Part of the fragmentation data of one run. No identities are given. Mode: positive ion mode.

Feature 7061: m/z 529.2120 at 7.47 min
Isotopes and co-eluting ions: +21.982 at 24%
mz,intensity
180.0864,100
206.0603,14
240.1495,7
272.1601,14

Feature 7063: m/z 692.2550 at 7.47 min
mz,intensity
70.0644,10
226.1336,10
367.9986,10
368.0309,10
369.0155,10
546.1869,10
690.1223,10
692.2614,100

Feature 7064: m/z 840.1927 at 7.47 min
mz,intensity
692.2466,20
711.1446,31
711.1933,10
822.1714,10
822.1956,10
840.2035,100

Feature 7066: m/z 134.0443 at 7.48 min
mz,intensity
43.0174,100

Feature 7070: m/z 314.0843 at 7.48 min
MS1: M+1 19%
mz,intensity
162.0497,50
198.0668,50
211.0648,50
212.1072,50
218.0194,50
243.0370,50
248.0530,50
252.0929,50
296.0731,100

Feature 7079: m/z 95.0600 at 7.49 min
mz,intensity
40.0164,100

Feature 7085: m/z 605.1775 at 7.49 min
mz,intensity
126.0594,5
138.0429,5
138.0561,5
144.0606,5
168.0648,14
168.0739,5
186.0601,5
186.0754,18
204.0862,36
224.0611,5
296.0728,5
314.0790,100
442.9597,9
442.9952,9

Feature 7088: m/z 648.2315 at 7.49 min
mz,intensity
70.0632,3
112.0469,17
113.0546,10
114.0519,3
212.1111,3
324.0739,20
324.0790,7
325.0207,3
325.0612,21
327.1599,3
348.0768,3
415.1399,3
502.1746,7
648.2219,100

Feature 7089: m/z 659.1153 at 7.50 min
mz,intensity
70.0703,4
256.9733,4
324.0461,4
368.0199,100
641.2214,4

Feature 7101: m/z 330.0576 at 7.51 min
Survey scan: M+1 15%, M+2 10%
mz,intensity
70.0609,33
112.0483,100
131.0380,33
136.0606,33
151.0933,33
197.0968,33
198.0804,33
198.1101,100

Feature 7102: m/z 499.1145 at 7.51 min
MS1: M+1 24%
mz,intensity
130.0538,16
177.0219,34
177.0387,33
192.0378,100
194.0468,55
211.0156,47
211.0278,16
231.0434,42
267.0378,21
277.0126,16
285.0548,16
298.0443,21
370.0905,44
424.0688,43

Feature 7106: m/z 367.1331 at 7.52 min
mz,intensity
97.0310,8
110.0685,67
123.9745,8
130.0522,8
156.0773,100
165.9890,8
167.9993,38
176.0623,8
208.0642,12
250.0599,12
262.0668,16
277.0665,12
283.0868,12
331.1371,12

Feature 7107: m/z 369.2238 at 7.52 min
mz,intensity
70.0621,67
72.0771,33
98.0580,33
110.0685,33
112.0529,67
142.9463,33
156.0686,33
157.1043,33
164.0503,33
170.0014,100
195.1074,33
197.0929,33
212.0396,33
252.0504,67

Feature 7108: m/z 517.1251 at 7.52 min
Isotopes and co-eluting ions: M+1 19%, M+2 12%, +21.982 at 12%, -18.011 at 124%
mz,intensity
130.0538,21
177.0219,28
187.0697,28
211.0116,21
223.0694,35
235.0119,28
253.0822,35
253.0978,21
255.0420,21
255.0532,21
285.0597,28
355.0750,100
397.0658,28
397.0994,48

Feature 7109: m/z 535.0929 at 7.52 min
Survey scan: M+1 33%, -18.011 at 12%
mz,intensity
96.0521,2
112.0499,100
136.0590,2
212.0417,10
212.0642,2
226.0702,3
228.0946,5
323.0453,2
324.0690,24
355.0962,2
415.2346,2
428.0486,2

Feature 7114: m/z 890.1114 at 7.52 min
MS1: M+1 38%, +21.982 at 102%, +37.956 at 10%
mz,intensity
112.0439,12
324.0260,12
324.0563,100
426.9823,6
486.1039,6
589.0457,6
648.1183,6
728.0241,39
728.0734,59
728.1075,30
890.1115,6

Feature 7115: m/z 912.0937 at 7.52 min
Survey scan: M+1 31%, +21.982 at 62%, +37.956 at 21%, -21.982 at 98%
mz,intensity
324.0462,16
346.0324,100
425.9956,16
426.9852,47
508.0585,16
508.0997,31
589.0219,31
589.0627,31
611.0266,16
637.9805,16
670.0190,16
670.0662,31
750.0504,86
912.0923,63

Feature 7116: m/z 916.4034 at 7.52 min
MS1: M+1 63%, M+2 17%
mz,intensity
229.0974,50
324.0311,50
324.0639,50
431.1942,50
431.2263,50
486.1813,50
659.2739,100
659.3172,100
659.3425,100
730.8440,50
748.2927,50
750.0735,50
783.3670,100
898.3813,100

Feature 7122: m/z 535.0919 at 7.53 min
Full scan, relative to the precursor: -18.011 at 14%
mz,intensity
97.0254,6
112.0484,100
132.0728,3
195.0210,3
212.0396,12
216.0155,3
226.0681,6
228.0904,3
324.0159,3
324.0665,56
332.1505,3
428.0340,3
525.0455,3

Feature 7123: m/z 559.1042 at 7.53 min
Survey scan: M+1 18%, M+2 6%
mz,intensity
132.0728,2
136.0590,53
180.0845,3
212.0437,2
348.0691,100

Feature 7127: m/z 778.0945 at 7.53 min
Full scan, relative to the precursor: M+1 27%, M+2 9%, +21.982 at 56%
mz,intensity
114.0685,2
194.0391,1
212.0437,100
374.0806,1
374.1078,2
616.0388,6

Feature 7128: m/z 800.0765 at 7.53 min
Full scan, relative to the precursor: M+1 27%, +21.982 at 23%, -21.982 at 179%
mz,intensity
132.0712,3
154.0493,6
154.0632,9
212.0355,13
216.0051,6
234.0305,9
378.0592,6
396.0696,9
396.0836,16
426.9997,100
589.0184,16
638.0089,27
638.0373,26
638.0657,16

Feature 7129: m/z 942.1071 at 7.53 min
mz,intensity
136.0573,8
330.0486,6
330.0640,8
403.0553,2
501.0198,2
556.1299,2
595.0430,2
595.0738,2
613.0499,3
636.0688,2
789.0527,7
807.0671,3
924.0695,2
942.1061,100

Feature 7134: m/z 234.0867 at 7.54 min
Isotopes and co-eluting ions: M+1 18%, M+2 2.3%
mz,intensity
41.0371,2
56.0508,15
78.0315,2
80.0478,6
83.0373,4
84.0430,13
84.0803,2
106.0285,5
114.0670,2
120.9701,4
123.0562,100
132.0793,4
136.0476,37
162.9938,4

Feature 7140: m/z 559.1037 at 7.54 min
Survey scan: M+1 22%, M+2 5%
mz,intensity
136.0574,62
180.0883,3
212.0377,2
212.0582,1
347.0057,2
348.0693,100

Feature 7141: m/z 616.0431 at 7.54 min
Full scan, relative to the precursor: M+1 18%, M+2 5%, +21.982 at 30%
mz,intensity
90.0573,1
112.0559,2
113.0503,1
114.0640,4
194.0373,3
195.0094,1
212.0418,100
324.0616,1
325.0742,1

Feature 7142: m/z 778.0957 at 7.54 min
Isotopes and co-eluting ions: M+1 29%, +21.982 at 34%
mz,intensity
114.0670,2
132.0874,1
194.0353,1
212.0479,100
374.0809,2
374.0972,2
616.0496,4
616.0740,3

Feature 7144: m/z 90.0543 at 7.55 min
mz,intensity
44.0522,100

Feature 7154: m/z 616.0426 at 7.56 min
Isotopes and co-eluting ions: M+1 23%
mz,intensity
90.0520,1
112.0470,1
114.0655,4
194.0392,1
212.0438,100

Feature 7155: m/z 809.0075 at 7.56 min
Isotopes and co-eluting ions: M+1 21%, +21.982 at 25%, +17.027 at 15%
mz,intensity
97.0269,32
209.0526,3
212.0418,5
227.0645,7
274.9749,17
292.9887,9
307.0292,20
325.0363,3
354.9561,3
405.0045,100
484.9771,31
501.0107,3
501.0327,7
501.0610,5

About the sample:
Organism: Homo sapiens
Instrument: ABI Sciex 6600 TripleTOF
Run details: strain: PLC/PRF/5 (PLC) hepatocellular carcinoma cell line; genotype: wild type; material: Cultured cells; chromatography: HILIC; ACQUITY UPLC BEH Amide (100 x 2.1mm,1.7um)
Dataset: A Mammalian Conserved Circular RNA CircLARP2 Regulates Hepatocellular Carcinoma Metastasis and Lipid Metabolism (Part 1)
